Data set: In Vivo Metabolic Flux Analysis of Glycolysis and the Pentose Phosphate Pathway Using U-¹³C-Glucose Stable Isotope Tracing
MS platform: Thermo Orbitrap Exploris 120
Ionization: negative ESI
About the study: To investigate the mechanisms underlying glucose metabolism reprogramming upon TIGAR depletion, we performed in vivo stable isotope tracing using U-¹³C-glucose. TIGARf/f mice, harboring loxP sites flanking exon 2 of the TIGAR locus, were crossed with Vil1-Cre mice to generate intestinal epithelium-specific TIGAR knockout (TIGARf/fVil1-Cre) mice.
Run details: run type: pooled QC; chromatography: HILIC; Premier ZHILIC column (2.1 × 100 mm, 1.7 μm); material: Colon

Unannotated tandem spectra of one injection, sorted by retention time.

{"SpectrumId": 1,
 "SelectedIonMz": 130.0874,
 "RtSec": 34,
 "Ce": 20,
 "data": {"130.088": 100,"57.741": 7,"87.012": 7,"93.413": 6}}

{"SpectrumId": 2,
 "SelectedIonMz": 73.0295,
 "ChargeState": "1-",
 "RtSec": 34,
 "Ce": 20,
 "data": {"57.852": 100,"65.267": 96}}

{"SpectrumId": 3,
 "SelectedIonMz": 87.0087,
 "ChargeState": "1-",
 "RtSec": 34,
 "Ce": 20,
 "data": {"87.009": 100,"64.938": 27}}

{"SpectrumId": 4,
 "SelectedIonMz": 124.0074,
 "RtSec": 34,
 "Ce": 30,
 "data": {"124.007": 100,"79.958": 28,"51.908": 9,"86.876": 8,"114.961": 7}}

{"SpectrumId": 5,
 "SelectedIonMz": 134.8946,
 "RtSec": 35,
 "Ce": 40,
 "data": {"134.895": 100,"66.010": 6,"99.926": 5,"108.032": 3,"93.021": 3,"93.034": 2,"92.026": 1,"120.022": 1,"108.040": 1}}

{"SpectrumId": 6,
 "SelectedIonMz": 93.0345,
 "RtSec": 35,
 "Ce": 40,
 "data": {"93.034": 100,"65.015": 42,"66.010": 33,"64.007": 4}}

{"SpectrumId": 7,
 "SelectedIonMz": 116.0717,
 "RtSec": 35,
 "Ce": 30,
 "data": {"99.926": 100,"116.072": 40,"70.829": 6,"86.148": 6,"77.432": 6,"62.394": 6,"87.799": 6}}

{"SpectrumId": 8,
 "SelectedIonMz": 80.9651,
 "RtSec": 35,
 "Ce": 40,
 "data": {"80.965": 100,"50.431": 3}}

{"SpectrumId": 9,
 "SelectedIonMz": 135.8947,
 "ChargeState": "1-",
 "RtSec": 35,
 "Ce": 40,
 "data": {"135.895": 100,"93.021": 21,"66.010": 10,"100.926": 6,"109.016": 5,"94.866": 4,"105.961": 4,"87.093": 3}}

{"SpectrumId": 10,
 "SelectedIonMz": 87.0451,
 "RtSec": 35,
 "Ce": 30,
 "data": {"87.045": 100,"74.558": 26,"75.358": 24,"74.858": 24,"68.223": 23,"54.203": 22}}

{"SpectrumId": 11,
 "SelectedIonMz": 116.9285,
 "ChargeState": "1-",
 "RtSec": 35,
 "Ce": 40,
 "data": {"100.926": 100,"90.010": 16,"66.010": 5,"97.779": 3,"55.611": 3,"59.658": 2}}

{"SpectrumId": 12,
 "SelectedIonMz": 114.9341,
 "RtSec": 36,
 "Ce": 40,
 "data": {"114.934": 100,"97.931": 21,"84.939": 5,"99.926": 4,"71.050": 2,"86.954": 1}}

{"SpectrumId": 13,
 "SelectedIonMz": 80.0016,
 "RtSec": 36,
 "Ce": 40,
 "data": {"80.002": 100,"68.536": 18,"64.961": 18}}

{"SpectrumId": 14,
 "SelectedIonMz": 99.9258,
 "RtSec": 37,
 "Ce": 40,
 "data": {"99.926": 100,"56.235": 4,"60.659": 3,"50.203": 3,"66.638": 3}}

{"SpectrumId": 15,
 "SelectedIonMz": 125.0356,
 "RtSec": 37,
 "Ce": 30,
 "data": {"125.036": 100,"96.960": 5,"113.917": 4,"111.547": 4}}

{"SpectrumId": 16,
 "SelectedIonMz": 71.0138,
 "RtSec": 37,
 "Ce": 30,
 "data": {"71.014": 100,"55.653": 17}}

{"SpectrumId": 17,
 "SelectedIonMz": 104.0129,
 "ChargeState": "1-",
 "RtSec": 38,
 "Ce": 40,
 "data": {"104.013": 100,"80.672": 7,"90.492": 5,"59.723": 5,"77.146": 5}}

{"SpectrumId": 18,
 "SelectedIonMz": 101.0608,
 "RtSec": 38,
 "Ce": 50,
 "data": {"100.946": 100,"101.061": 97,"100.961": 22,"100.934": 19,"100.926": 16}}

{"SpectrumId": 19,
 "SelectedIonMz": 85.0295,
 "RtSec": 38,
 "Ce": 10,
 "data": {"85.004": 100,"84.991": 98,"85.030": 25}}

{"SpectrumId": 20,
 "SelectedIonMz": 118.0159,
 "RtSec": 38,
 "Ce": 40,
 "data": {"100.926": 100,"118.016": 45,"90.010": 13,"66.010": 4}}

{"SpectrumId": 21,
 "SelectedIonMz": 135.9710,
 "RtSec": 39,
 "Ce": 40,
 "data": {"135.971": 100,"93.021": 24,"80.965": 14,"66.010": 12,"105.961": 8,"100.926": 7}}

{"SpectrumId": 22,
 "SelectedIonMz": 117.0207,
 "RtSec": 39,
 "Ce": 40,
 "data": {"99.926": 100,"117.020": 10}}

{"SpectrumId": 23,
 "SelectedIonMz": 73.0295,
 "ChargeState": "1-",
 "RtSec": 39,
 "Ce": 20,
 "data": {"50.413": 100,"54.060": 90,"51.335": 88}}

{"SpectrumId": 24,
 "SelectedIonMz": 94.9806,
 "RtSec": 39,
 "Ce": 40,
 "data": {"76.970": 100,"94.981": 78,"67.030": 58}}

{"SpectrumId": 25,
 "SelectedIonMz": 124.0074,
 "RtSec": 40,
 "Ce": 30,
 "data": {"124.007": 100,"79.958": 23}}

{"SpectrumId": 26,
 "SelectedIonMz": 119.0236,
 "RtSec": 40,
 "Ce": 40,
 "data": {"101.924": 100,"76.970": 91,"94.981": 32,"66.010": 13,"92.013": 8,"101.008": 8}}

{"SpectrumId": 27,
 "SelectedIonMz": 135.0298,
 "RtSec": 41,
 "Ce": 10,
 "data": {"134.895": 100,"135.044": 16,"135.030": 2,"134.867": 1,"134.936": 1,"135.020": 1}}

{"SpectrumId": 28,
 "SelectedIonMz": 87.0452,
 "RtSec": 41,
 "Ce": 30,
 "data": {"87.003": 100,"87.045": 17,"87.009": 15}}

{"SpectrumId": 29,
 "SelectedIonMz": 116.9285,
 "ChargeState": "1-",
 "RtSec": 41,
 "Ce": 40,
 "data": {"100.926": 100,"90.010": 13,"66.010": 3,"116.928": 2}}

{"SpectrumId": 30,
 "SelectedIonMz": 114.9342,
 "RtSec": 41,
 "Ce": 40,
 "data": {"114.934": 100,"97.931": 24,"99.926": 3,"84.939": 3}}

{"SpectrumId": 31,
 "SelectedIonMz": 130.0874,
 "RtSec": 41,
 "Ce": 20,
 "data": {"130.087": 100,"86.533": 7,"96.555": 6,"106.781": 6}}

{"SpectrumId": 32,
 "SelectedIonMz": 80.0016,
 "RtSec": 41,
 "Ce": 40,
 "data": {"80.002": 100,"68.437": 2,"65.929": 2,"70.217": 2}}

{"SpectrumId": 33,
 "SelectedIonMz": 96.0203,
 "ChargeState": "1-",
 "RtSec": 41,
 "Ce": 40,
 "data": {"96.020": 100,"75.986": 3}}

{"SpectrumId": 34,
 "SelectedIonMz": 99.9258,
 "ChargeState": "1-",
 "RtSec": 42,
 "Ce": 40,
 "data": {"99.926": 100,"67.018": 2}}

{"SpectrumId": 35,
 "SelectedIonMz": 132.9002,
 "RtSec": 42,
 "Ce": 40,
 "data": {"132.900": 100,"115.004": 10}}

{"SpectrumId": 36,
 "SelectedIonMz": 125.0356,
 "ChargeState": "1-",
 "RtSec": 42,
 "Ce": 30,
 "data": {"125.036": 100,"74.562": 5}}

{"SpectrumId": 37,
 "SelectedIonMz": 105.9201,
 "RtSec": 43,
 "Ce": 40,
 "data": {"105.920": 100,"90.604": 8,"81.042": 8,"86.475": 7,"91.391": 7}}

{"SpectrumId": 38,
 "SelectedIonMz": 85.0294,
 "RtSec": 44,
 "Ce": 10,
 "data": {"85.030": 100,"57.994": 10}}

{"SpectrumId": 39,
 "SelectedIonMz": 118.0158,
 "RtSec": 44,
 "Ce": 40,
 "data": {"100.926": 100,"118.016": 37,"90.010": 13}}

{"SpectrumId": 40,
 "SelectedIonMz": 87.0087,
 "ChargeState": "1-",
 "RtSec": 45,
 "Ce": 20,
 "data": {"87.004": 100,"87.045": 21,"87.009": 18}}

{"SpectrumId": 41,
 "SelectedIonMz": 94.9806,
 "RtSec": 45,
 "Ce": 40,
 "data": {"76.970": 100,"94.981": 91,"79.958": 7}}

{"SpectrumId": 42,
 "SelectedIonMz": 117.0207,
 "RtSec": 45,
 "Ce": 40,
 "data": {"99.926": 100,"117.021": 10}}

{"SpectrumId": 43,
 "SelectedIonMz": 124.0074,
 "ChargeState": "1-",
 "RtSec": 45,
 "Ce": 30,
 "data": {"124.008": 100,"79.958": 31,"106.867": 8,"83.993": 7}}

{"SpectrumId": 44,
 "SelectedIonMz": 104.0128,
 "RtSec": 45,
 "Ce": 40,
 "data": {"104.013": 100,"56.886": 5,"51.436": 5}}

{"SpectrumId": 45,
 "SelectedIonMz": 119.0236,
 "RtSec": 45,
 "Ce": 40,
 "data": {"101.924": 100,"76.970": 63,"94.981": 24,"66.010": 19,"99.926": 11,"101.006": 8,"52.009": 6}}

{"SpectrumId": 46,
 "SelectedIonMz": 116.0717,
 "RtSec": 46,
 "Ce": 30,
 "data": {"99.926": 100,"116.071": 17}}

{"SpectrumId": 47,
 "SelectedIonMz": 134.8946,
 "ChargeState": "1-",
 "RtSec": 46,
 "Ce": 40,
 "data": {"134.895": 100,"66.010": 4,"99.926": 4,"108.032": 3,"93.021": 2,"93.035": 2,"92.027": 1,"120.022": 1}}

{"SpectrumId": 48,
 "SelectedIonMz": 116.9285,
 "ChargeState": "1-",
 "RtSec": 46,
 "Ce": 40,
 "data": {"100.926": 100,"90.010": 5,"116.928": 2,"99.926": 1,"69.902": 1,"105.846": 1}}

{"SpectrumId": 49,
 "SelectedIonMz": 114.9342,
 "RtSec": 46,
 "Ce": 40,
 "data": {"114.934": 100,"97.931": 19,"99.926": 3,"84.939": 3,"86.954": 1}}

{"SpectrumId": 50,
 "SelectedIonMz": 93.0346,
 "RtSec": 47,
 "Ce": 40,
 "data": {"65.015": 100,"66.010": 57,"60.986": 7}}

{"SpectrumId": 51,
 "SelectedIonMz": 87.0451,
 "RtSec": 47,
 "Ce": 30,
 "data": {"87.045": 100,"72.144": 27}}
